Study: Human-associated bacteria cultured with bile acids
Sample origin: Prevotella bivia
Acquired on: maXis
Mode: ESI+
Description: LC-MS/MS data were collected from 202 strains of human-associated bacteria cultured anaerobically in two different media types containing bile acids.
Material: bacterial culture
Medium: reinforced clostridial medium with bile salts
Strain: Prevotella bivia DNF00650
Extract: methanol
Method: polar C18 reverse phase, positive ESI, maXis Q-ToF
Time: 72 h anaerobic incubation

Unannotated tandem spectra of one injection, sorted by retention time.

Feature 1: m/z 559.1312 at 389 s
83.061:0.04 / 90.979:0.09 / 158.960:0.04 / 216.926:0.06 / 226.951:0.09 / 243.848:0.05 / 285.010:0.05 / 301.062:0.04 / 301.210:0.04 / 356.064:0.04 / 357.143:0.07 / 358.067:0.04 / 556.520:0.04 / 559.133:1.00

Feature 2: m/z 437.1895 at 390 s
131.021:0.11 / 184.891:0.35 / 185.890:0.12 / 193.090:0.17 / 209.106:0.12 / 233.088:0.12 / 252.880:0.27 / 301.214:0.31 / 303.123:0.13 / 322.237:0.11 / 369.228:0.11 / 396.249:0.11 / 435.184:0.16 / 437.191:1.00

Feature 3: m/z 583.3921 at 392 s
90.976:0.08 / 104.994:0.09 / 106.967:0.11 / 191.139:0.09 / 243.019:0.12 / 246.069:0.09 / 252.866:0.13 / 269.959:0.10 / 337.171:0.11 / 362.928:0.08 / 484.763:0.13 / 521.326:0.10 / 581.280:0.14 / 583.393:1.00

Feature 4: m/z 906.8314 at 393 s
158.962:0.08 / 200.953:0.19 / 226.950:1.00 / 300.118:0.06 / 310.928:0.05 / 320.877:0.05 / 326.914:0.05 / 362.921:0.29 / 423.225:0.06 / 430.914:0.32 / 498.890:0.11 / 634.873:0.08 / 735.098:0.08 / 822.979:0.06

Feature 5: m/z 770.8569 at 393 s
90.976:0.11 / 158.963:0.24 / 192.907:0.04 / 200.961:0.08 / 226.953:1.00 / 227.950:0.07 / 362.927:0.25 / 409.263:0.04 / 412.868:0.04 / 430.930:0.05 / 456.836:0.04 / 500.972:0.05 / 566.894:0.06 / 705.015:0.04

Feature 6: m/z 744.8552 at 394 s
90.978:0.08 / 158.964:0.36 / 200.952:1.00 / 226.951:0.49 / 256.995:0.08 / 264.926:0.15 / 266.171:0.09 / 269.866:0.07 / 312.883:0.09 / 336.853:0.07 / 336.926:0.40 / 382.956:0.08 / 404.920:0.22 / 472.889:0.19

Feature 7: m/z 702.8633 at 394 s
90.977:0.21 / 158.964:0.33 / 200.952:0.08 / 226.952:1.00 / 227.953:0.03 / 228.949:0.03 / 294.871:0.08 / 294.937:0.07 / 295.863:0.05 / 362.846:0.03 / 362.925:0.10 / 363.929:0.05 / 566.924:0.03 / 641.589:0.04

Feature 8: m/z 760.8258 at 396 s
158.965:0.25 / 200.951:0.21 / 216.924:0.76 / 226.953:1.00 / 228.969:0.11 / 250.948:0.09 / 284.906:0.13 / 320.863:0.10 / 336.931:0.15 / 352.899:0.35 / 361.361:0.14 / 472.914:0.16 / 616.708:0.14 / 757.394:0.10

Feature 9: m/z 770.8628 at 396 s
90.980:0.07 / 158.963:0.13 / 200.954:0.03 / 226.952:1.00 / 227.951:0.03 / 250.179:0.04 / 294.939:0.07 / 320.866:0.03 / 362.928:0.10 / 363.928:0.05 / 368.910:0.03 / 430.906:0.05 / 437.175:0.03 / 437.276:0.03

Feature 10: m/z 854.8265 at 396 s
90.976:0.34 / 158.962:0.15 / 200.956:0.18 / 226.951:0.46 / 242.939:0.43 / 310.929:0.78 / 329.210:0.12 / 378.915:1.00 / 404.907:0.15 / 442.975:0.18 / 446.906:0.19 / 514.891:0.14 / 851.584:0.18 / 851.625:0.14

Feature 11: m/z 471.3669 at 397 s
83.061:0.10 / 85.997:0.07 / 90.978:0.07 / 141.961:0.09 / 158.963:0.17 / 200.952:1.00 / 201.954:0.16 / 209.078:0.08 / 215.013:0.08 / 399.300:0.08 / 412.990:0.08 / 432.967:0.11 / 469.322:0.16 / 471.370:0.82

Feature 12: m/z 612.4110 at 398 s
83.008:0.06 / 103.050:0.05 / 140.068:0.10 / 158.966:0.11 / 200.919:0.08 / 200.953:1.00 / 201.955:0.08 / 202.963:0.06 / 226.950:0.20 / 268.899:0.06 / 336.930:0.24 / 340.778:0.08 / 513.464:0.06 / 612.416:0.55

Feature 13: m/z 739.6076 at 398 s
128.955:0.14 / 200.955:0.51 / 226.952:0.10 / 279.058:0.09 / 336.925:0.29 / 378.915:0.09 / 381.298:1.00 / 382.301:0.22 / 385.234:0.10 / 394.793:0.10 / 394.885:0.09 / 672.435:0.10 / 691.529:0.16 / 737.498:0.18

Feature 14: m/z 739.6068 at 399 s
80.946:0.21 / 158.963:0.36 / 200.955:0.37 / 226.950:0.25 / 264.931:0.10 / 296.973:0.13 / 336.926:0.31 / 364.987:0.11 / 381.301:1.00 / 382.301:0.31 / 383.312:0.10 / 691.507:0.10 / 736.494:0.11 / 737.513:0.12

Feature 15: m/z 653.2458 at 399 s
90.976:0.15 / 158.963:0.23 / 174.954:0.12 / 216.918:0.10 / 226.951:1.00 / 242.935:0.08 / 243.946:0.09 / 264.927:0.12 / 362.934:0.14 / 378.907:0.10 / 386.724:0.10 / 602.046:0.09 / 631.942:0.11 / 650.458:0.09

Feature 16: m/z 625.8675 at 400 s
80.949:0.13 / 90.980:0.15 / 158.964:0.20 / 216.919:0.08 / 226.952:0.27 / 357.152:0.09 / 455.991:0.11 / 475.983:0.11 / 477.980:0.14 / 540.013:0.08 / 541.015:0.15 / 622.029:0.73 / 623.033:1.00 / 624.038:0.27

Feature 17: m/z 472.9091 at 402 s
90.978:0.06 / 186.993:0.08 / 198.999:0.07 / 200.951:1.00 / 201.953:0.12 / 226.951:0.13 / 266.973:0.09 / 331.182:0.09 / 336.925:0.08 / 345.272:0.07 / 353.272:0.06 / 407.306:0.06 / 415.316:0.07 / 471.332:0.14

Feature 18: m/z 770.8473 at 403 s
90.977:0.12 / 158.963:0.23 / 184.894:0.04 / 200.958:0.12 / 226.952:1.00 / 228.953:0.12 / 294.940:0.10 / 295.325:0.04 / 362.925:0.23 / 406.770:0.04 / 430.910:0.24 / 502.961:0.04 / 510.940:0.04 / 692.841:0.04

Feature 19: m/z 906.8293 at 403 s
158.963:0.18 / 226.951:1.00 / 227.959:0.12 / 294.933:0.15 / 310.930:0.07 / 336.923:0.13 / 362.927:0.34 / 364.983:0.06 / 368.891:0.06 / 392.933:0.06 / 404.920:0.09 / 430.918:0.22 / 498.901:0.10 / 624.875:0.06

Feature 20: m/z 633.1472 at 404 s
90.976:0.44 / 158.963:0.68 / 159.966:0.04 / 200.947:0.06 / 223.057:0.04 / 224.884:0.04 / 226.880:0.11 / 226.951:1.00 / 258.997:0.05 / 294.868:0.08 / 355.064:0.07 / 365.062:0.05 / 631.458:0.04 / 633.154:0.64

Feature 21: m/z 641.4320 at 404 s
158.968:0.11 / 200.952:1.00 / 208.107:0.10 / 226.947:0.38 / 280.944:0.11 / 336.925:0.35 / 337.931:0.11 / 362.921:0.10 / 438.201:0.12 / 472.909:0.12 / 573.226:0.14 / 638.132:0.11 / 639.397:0.13 / 641.431:0.98

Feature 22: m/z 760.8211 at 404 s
90.977:0.16 / 158.963:0.20 / 197.073:0.14 / 200.952:0.37 / 216.920:0.17 / 218.920:0.09 / 226.951:1.00 / 228.966:0.08 / 315.119:0.11 / 336.928:0.11 / 352.897:0.08 / 362.935:0.09 / 420.908:0.10 / 708.993:0.10

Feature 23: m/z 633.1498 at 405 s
82.948:0.03 / 90.977:0.20 / 158.965:0.44 / 159.967:0.04 / 226.879:0.06 / 226.952:0.73 / 239.096:0.04 / 294.865:0.16 / 321.869:0.03 / 362.929:0.03 / 497.917:0.03 / 568.354:0.03 / 630.202:0.04 / 633.147:1.00

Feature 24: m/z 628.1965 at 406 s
128.955:0.31 / 158.967:0.32 / 200.955:0.65 / 216.918:0.67 / 218.920:0.24 / 223.069:0.48 / 226.950:1.00 / 244.962:0.21 / 294.934:0.29 / 299.066:0.47 / 300.056:0.27 / 355.071:0.27 / 357.154:0.23 / 626.302:0.35

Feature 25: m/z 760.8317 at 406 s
90.976:0.19 / 158.966:0.33 / 174.950:0.12 / 200.952:0.42 / 216.922:0.54 / 217.937:0.13 / 226.952:1.00 / 336.929:0.24 / 352.901:0.25 / 400.904:0.12 / 420.883:0.30 / 486.358:0.12 / 674.476:0.17 / 691.502:0.15

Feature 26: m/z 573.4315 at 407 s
107.969:0.10 / 174.953:0.12 / 184.890:0.23 / 200.955:0.50 / 226.951:0.25 / 266.988:0.10 / 285.301:0.11 / 286.308:0.14 / 312.298:0.15 / 335.034:0.09 / 357.164:0.09 / 570.562:0.10 / 571.361:0.10 / 573.436:1.00

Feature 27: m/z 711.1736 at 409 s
128.952:0.07 / 184.886:0.16 / 200.951:1.00 / 226.954:0.29 / 284.093:0.07 / 300.947:0.09 / 329.245:0.11 / 336.931:0.15 / 347.147:0.07 / 439.212:0.07 / 481.251:0.10 / 557.045:0.08 / 573.371:0.08 / 708.154:0.07

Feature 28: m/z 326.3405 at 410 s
90.977:1.00 / 111.116:0.06 / 120.988:0.06 / 149.029:0.08 / 151.114:0.10 / 158.938:0.07 / 256.269:0.09 / 257.271:0.06 / 266.182:0.06 / 267.117:0.06 / 286.988:0.09 / 299.130:0.06 / 307.055:0.08 / 326.343:0.13

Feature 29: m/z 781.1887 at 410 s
90.976:0.61 / 107.967:0.21 / 158.964:0.60 / 200.952:0.80 / 226.950:0.78 / 248.889:0.21 / 285.947:0.17 / 310.930:0.24 / 336.919:0.20 / 378.914:0.19 / 404.916:0.25 / 577.870:0.15 / 777.585:0.19 / 781.188:1.00

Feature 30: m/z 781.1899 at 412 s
90.980:0.17 / 158.962:0.18 / 200.952:0.40 / 218.953:0.08 / 226.954:0.55 / 227.956:0.09 / 310.930:0.16 / 336.926:0.24 / 378.911:0.09 / 439.160:0.09 / 514.880:0.08 / 778.542:0.10 / 779.508:0.10 / 781.189:1.00

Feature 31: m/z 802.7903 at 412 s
90.977:0.11 / 158.963:0.14 / 159.967:0.04 / 200.953:0.21 / 218.924:0.06 / 226.951:1.00 / 243.934:0.05 / 320.880:0.04 / 359.066:0.05 / 392.796:0.04 / 413.271:0.11 / 430.912:0.07 / 467.104:0.06 / 556.804:0.04

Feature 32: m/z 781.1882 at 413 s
174.953:0.09 / 184.891:0.08 / 200.952:0.36 / 216.938:0.09 / 226.950:0.59 / 242.943:0.15 / 320.869:0.17 / 371.165:0.11 / 421.900:0.11 / 439.147:0.13 / 510.802:0.08 / 551.239:0.08 / 779.436:0.08 / 781.183:1.00

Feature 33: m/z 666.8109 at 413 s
90.976:0.16 / 158.965:0.35 / 200.951:0.07 / 209.147:0.05 / 226.951:1.00 / 227.953:0.07 / 251.080:0.06 / 311.295:0.09 / 431.837:0.05 / 465.238:0.06 / 531.277:0.06 / 549.917:0.07 / 663.348:0.07 / 663.416:0.05

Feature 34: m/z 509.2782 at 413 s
90.978:0.28 / 174.950:0.09 / 184.889:0.13 / 238.896:0.10 / 283.262:0.19 / 335.191:0.11 / 371.164:0.59 / 431.198:0.13 / 453.188:0.10 / 453.224:0.11 / 506.347:0.14 / 507.328:0.13 / 507.462:0.11 / 509.284:1.00

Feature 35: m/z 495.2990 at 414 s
83.061:0.11 / 90.977:0.84 / 118.977:0.05 / 158.963:0.64 / 184.886:0.08 / 185.884:0.05 / 226.950:0.57 / 242.849:0.05 / 310.840:0.08 / 360.325:0.07 / 426.204:0.05 / 493.226:0.07 / 493.314:0.06 / 495.298:1.00

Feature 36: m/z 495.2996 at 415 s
83.058:0.14 / 90.976:1.00 / 156.946:0.03 / 158.965:0.69 / 159.972:0.04 / 162.058:0.04 / 184.889:0.07 / 190.972:0.03 / 203.061:0.03 / 226.950:0.33 / 227.005:0.04 / 335.158:0.04 / 464.237:0.03 / 495.298:0.83

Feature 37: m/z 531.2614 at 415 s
90.976:0.65 / 135.083:0.04 / 154.979:0.04 / 158.964:0.61 / 181.075:0.04 / 185.894:0.06 / 190.920:0.04 / 193.043:0.05 / 200.955:0.15 / 226.951:0.20 / 337.035:0.04 / 495.300:0.12 / 517.360:0.04 / 531.259:1.00

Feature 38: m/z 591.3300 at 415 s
90.976:0.09 / 158.963:0.13 / 184.890:0.20 / 185.890:0.11 / 216.925:0.10 / 252.879:0.49 / 253.879:0.11 / 318.995:0.09 / 320.862:0.24 / 321.862:0.11 / 509.280:1.00 / 510.289:0.28 / 531.246:0.11 / 589.391:0.12

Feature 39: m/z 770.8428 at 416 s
90.976:0.10 / 158.964:0.23 / 200.953:0.06 / 226.952:1.00 / 243.034:0.03 / 259.948:0.02 / 294.937:0.07 / 361.124:0.03 / 362.926:0.18 / 430.912:0.11 / 438.184:0.02 / 472.902:0.03 / 514.893:0.02 / 566.893:0.04

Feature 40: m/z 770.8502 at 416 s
90.977:0.15 / 158.963:0.20 / 200.952:0.13 / 201.951:0.04 / 226.951:1.00 / 227.958:0.04 / 228.951:0.02 / 294.940:0.03 / 326.896:0.04 / 336.938:0.02 / 362.928:0.21 / 430.920:0.07 / 565.070:0.02 / 615.560:0.02

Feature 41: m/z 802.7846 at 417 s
90.976:0.18 / 158.963:0.18 / 200.952:0.08 / 226.951:1.00 / 227.955:0.06 / 242.942:0.05 / 243.937:0.04 / 336.925:0.11 / 362.926:0.13 / 430.909:0.07 / 456.827:0.04 / 531.254:0.19 / 532.281:0.06 / 549.289:0.04

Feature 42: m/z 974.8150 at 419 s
158.963:0.20 / 200.953:0.08 / 226.951:0.85 / 294.934:0.07 / 336.928:0.07 / 362.924:0.60 / 430.912:1.00 / 472.907:0.06 / 498.899:0.38 / 566.885:0.42 / 567.888:0.06 / 634.872:0.27 / 702.868:0.15 / 762.795:0.05

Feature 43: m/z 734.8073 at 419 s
90.977:0.11 / 158.964:0.37 / 200.950:0.06 / 226.952:1.00 / 227.957:0.05 / 294.942:0.06 / 336.924:0.05 / 352.916:0.04 / 362.922:0.09 / 363.933:0.03 / 430.913:0.05 / 691.493:0.04 / 691.540:0.03 / 731.487:0.05

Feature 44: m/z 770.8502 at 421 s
90.976:0.06 / 158.963:0.17 / 200.953:0.03 / 226.951:1.00 / 227.959:0.05 / 294.939:0.07 / 362.929:0.21 / 430.912:0.07 / 498.890:0.03
